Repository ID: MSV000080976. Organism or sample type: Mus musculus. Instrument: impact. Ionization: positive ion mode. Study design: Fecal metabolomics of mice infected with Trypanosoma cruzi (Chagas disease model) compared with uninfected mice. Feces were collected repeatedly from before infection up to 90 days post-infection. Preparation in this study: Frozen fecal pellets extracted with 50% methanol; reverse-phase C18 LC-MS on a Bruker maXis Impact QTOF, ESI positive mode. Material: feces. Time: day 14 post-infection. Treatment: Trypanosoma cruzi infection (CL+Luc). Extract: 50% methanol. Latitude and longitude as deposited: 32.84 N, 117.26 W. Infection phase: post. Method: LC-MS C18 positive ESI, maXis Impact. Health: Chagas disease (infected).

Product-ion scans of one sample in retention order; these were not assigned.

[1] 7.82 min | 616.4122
strong (>30%): 614.445 613.875 613.441 613.376 535.306 419.228 361.187 175.142 103.046
medium (5-30%): 477.268

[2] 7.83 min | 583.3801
strong (>30%): 583.378
weak (<5%): 554.877 554.378 505.303 447.260 389.218 175.141 131.079 117.098 117.061

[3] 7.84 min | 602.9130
strong (>30%): 601.369 599.905 599.402 576.888 576.385 433.244 375.203 157.111 117.098 103.047

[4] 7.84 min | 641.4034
strong (>30%): 641.401
medium (5-30%): 639.403 638.894 638.392 606.391 605.894 605.390 131.077 117.097
weak (<5%): 103.083

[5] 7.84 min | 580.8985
strong (>30%): 563.338 554.874 554.376 505.304 447.262 389.218 175.138 117.097
medium (5-30%): 331.178 117.060

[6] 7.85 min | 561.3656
strong (>30%): 561.363 558.358 525.354
medium (5-30%): 559.382 558.697 558.026 526.360 525.855 157.130 117.098

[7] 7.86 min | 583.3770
strong (>30%): 583.377
medium (5-30%): 554.374
weak (<5%): 555.382 554.882 505.293 389.254 389.215 313.200 175.139 117.099

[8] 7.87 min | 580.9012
strong (>30%): 577.897 577.397 563.346 554.881 554.378 447.255 389.257 175.138 117.098 117.062

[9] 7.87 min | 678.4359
strong (>30%): 678.436
medium (5-30%): 642.930 642.424 131.076
weak (<5%): 676.417 675.425 643.428 189.118 175.137 117.098

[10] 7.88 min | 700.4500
strong (>30%): 700.450
medium (5-30%): 117.098
weak (<5%): 671.946 664.931 664.437 565.326 389.258 233.178 175.139 131.078

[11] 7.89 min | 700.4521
strong (>30%): 700.450
medium (5-30%): 117.097
weak (<5%): 681.399 671.943 671.447 313.202 175.138 131.074 108.093 103.045

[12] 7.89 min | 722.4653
strong (>30%): 722.464
weak (<5%): 693.465 667.389 551.307 447.295 377.182 233.184 175.138 117.097 103.046
